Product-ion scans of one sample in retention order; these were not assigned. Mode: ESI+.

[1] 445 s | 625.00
149.024;15
189.055;13
207.066;15
247.097;4
265.107;14
266.111;2
297.040;12
355.081;18
356.085;3
413.123;8
453.115;6
471.165;13
472.169;4
505.335;6
511.158;100
512.160;23
513.164;5
569.200;2

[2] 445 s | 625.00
149.024;13
189.055;11
207.066;14
247.097;3
265.108;12
297.040;11
355.081;16
356.085;3
413.123;8
453.115;5
471.165;12
472.169;3
505.335;4
511.158;100
512.161;24
513.163;4

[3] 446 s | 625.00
149.024;12
189.055;10
207.066;12
247.097;3
265.108;11
297.040;10
355.082;15
356.085;3
413.124;7
453.115;5
471.166;11
472.169;3
505.335;3
511.158;100
512.161;24
513.164;4

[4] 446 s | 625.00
149.024;11
189.055;9
207.066;11
247.097;3
265.107;10
297.040;9
355.081;13
356.085;2
413.123;6
453.115;4
471.165;10
472.169;2
505.335;3
511.157;100
512.162;25
513.164;4

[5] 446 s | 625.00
149.024;10
189.055;7
207.066;10
247.097;2
265.108;9
297.040;7
355.082;11
356.085;2
413.124;5
453.116;4
471.165;8
472.169;2
505.335;3
511.158;100
512.161;23
513.165;4

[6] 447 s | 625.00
149.024;10
189.055;6
207.066;11
229.048;3
265.107;9
297.040;6
355.082;10
413.123;5
429.189;4
453.115;4
471.165;7
505.334;3
511.158;100
512.160;22
513.162;5
549.361;3
617.314;3

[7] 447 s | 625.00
149.024;14
189.055;8
207.066;14
229.047;4
247.097;3
265.108;12
297.039;8
355.082;13
413.124;8
429.189;4
453.116;7
471.166;8
505.334;3
511.158;100
512.163;24
513.162;4
549.361;4
617.315;3

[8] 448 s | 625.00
149.024;15
189.055;10
207.066;15
229.048;3
247.097;3
265.108;13
297.040;10
355.082;15
356.086;3
413.124;8
453.116;8
471.166;9
472.170;2
511.158;100
512.162;22
513.163;5
549.361;3
617.315;3

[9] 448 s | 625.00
149.024;14
189.055;9
207.066;13
229.048;2
247.097;3
265.107;12
297.040;9
355.081;15
356.085;3
413.123;8
453.115;8
471.165;9
472.169;2
473.271;3
511.157;100
512.162;24
513.166;5
549.360;2

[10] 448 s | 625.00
149.024;12
189.056;9
207.066;11
247.097;3
265.108;11
297.040;9
355.082;14
356.085;3
413.123;7
453.116;8
471.165;9
472.169;2
473.272;4
511.157;100
512.161;24
513.167;4

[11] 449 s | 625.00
149.024;10
189.055;7
207.066;10
247.097;2
265.107;9
297.040;7
355.081;11
356.085;2
413.124;6
453.116;6
471.166;7
473.272;5
511.158;100
512.162;23
513.164;5

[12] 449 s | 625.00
149.024;14
189.055;9
207.066;13
247.097;3
265.108;13
277.178;3
297.040;9
355.082;14
358.127;3
413.123;8
453.115;9
471.165;10
473.272;10
511.158;100
511.386;4
512.161;26
513.164;5
593.387;4

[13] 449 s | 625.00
149.024;15
189.055;8
207.066;15
265.108;15
297.040;8
355.081;13
358.127;6
397.188;5
413.124;7
453.116;8
471.166;10
473.272;12
503.318;6
511.158;100
512.161;25
513.163;5
593.387;8
617.314;6

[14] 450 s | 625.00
84.961;9
149.024;20
189.055;9
201.048;9
207.066;19
265.108;21
279.095;9
355.082;14
358.127;13
397.187;13
471.166;10
473.272;16
503.319;14
511.158;100
512.162;24
569.201;9
593.388;18
617.316;14

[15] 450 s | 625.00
84.960;18
149.024;32
201.047;20
207.066;37
265.108;39
279.094;21
358.127;25
363.214;17
385.183;21
397.187;30
441.210;18
473.270;18
503.318;42
511.157;100
512.160;26
569.199;37
593.386;44
617.314;26

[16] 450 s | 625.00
84.960;100
91.054;31
98.985;66
99.044;44
149.024;47
201.048;38
207.066;61
265.107;60
279.094;45
358.128;27
363.216;31
385.185;70
397.189;49
441.213;35
503.319;76
511.159;74
569.201;78
593.388;71

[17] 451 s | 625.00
84.960;38
98.985;43
99.045;28
149.023;46
201.047;38
207.066;57
265.108;66
279.094;38
337.139;36
385.184;85
397.188;38
437.229;58
441.210;38
503.318;99
511.158;41
527.151;29
569.199;100
593.387;75

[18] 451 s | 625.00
84.960;30
98.984;29
149.024;37
201.047;32
207.066;44
265.107;44
279.094;31
303.280;29
337.138;49
385.184;68
397.189;28
429.189;23
437.228;100
441.210;28
503.319;83
555.184;24
569.199;65
593.387;55

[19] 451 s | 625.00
84.960;16
149.023;18
201.047;18
207.066;20
265.108;23
279.094;18
303.280;19
337.139;37
357.168;16
385.184;29
397.189;15
429.188;23
437.228;100
438.231;20
503.318;49
555.184;15
569.199;22
593.387;26

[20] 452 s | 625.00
84.960;12
149.024;12
201.048;13
207.065;15
265.108;15
279.094;13
303.280;13
337.139;26
357.168;15
385.184;14
397.188;14
429.189;26
437.228;100
438.230;19
503.318;33
555.184;11
593.386;16
617.314;10

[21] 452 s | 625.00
84.960;11
149.023;11
201.047;12
207.066;13
265.108;12
279.094;13
303.280;10
337.139;22
357.168;16
397.188;16
429.191;33
430.199;9
437.228;100
438.231;19
503.319;34
555.184;10
593.387;14
617.315;9

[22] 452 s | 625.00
84.960;14
99.044;11
149.024;13
201.047;16
207.066;17
265.108;15
279.094;18
337.140;21
357.169;17
397.186;22
429.192;44
437.228;100
438.231;19
503.319;41
505.333;11
555.185;10
593.386;13
617.317;10

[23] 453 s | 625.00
84.960;26
99.045;21
149.023;20
201.048;26
207.066;28
265.108;24
279.094;25
337.139;17
357.170;20
397.188;35
429.198;71
430.211;19
437.229;100
438.231;21
503.319;64
505.332;17
519.279;18
593.387;18

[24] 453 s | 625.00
84.960;37
99.045;24
133.088;24
149.024;31
201.048;38
207.066;39
265.107;33
279.094;40
327.178;31
397.186;31
429.205;100
430.211;34
437.229;67
441.211;32
503.319;86
505.334;25
519.280;28
555.184;23

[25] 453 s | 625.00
84.960;39
99.044;26
149.023;33
201.047;38
207.066;42
265.108;34
279.094;38
327.179;36
429.208;100
430.214;35
437.230;34
438.226;27
441.210;44
503.318;74
505.331;25
519.279;25
527.153;25
569.199;32

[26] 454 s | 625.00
84.960;43
91.055;25
99.044;28
133.088;28
149.024;40
201.047;48
207.066;52
265.108;39
279.095;48
327.179;35
429.209;100
430.215;39
438.226;43
441.210;53
503.318;73
527.152;28
569.200;68
591.299;26

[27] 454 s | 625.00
84.960;44
99.044;32
149.024;37
201.047;49
207.066;55
265.108;43
279.095;50
384.158;37
399.201;37
429.211;84
430.216;37
438.226;57
441.210;56
465.282;34
503.319;65
527.154;29
569.200;100
591.299;35

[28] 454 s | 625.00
84.960;35
99.045;30
149.024;36
201.047;42
207.066;43
265.109;39
279.094;41
384.158;41
399.199;46
429.212;43
430.217;32
438.226;42
441.210;46
465.282;26
503.320;43
569.200;100
570.204;27
591.302;26

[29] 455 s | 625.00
84.960;39
99.045;34
149.023;39
201.047;43
207.066;47
265.108;43
279.095;48
295.132;46
321.144;37
323.150;30
335.219;31
339.122;48
384.158;47
399.200;59
438.226;32
441.211;41
503.318;42
569.200;100

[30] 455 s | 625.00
84.960;57
91.054;43
99.045;52
149.024;57
201.047;61
207.066;67
265.108;63
279.095;67
295.131;90
321.144;70
333.106;68
335.219;49
339.122;100
384.158;51
399.200;80
451.208;43
503.318;52
569.200;99

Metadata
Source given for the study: cover crops
Setting: hydroponic
Method: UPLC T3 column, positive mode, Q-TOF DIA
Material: root exudate
Dataset: CoverCrop RootExudates LCMS/MS DIA
Keywords: cover crops, root exudates
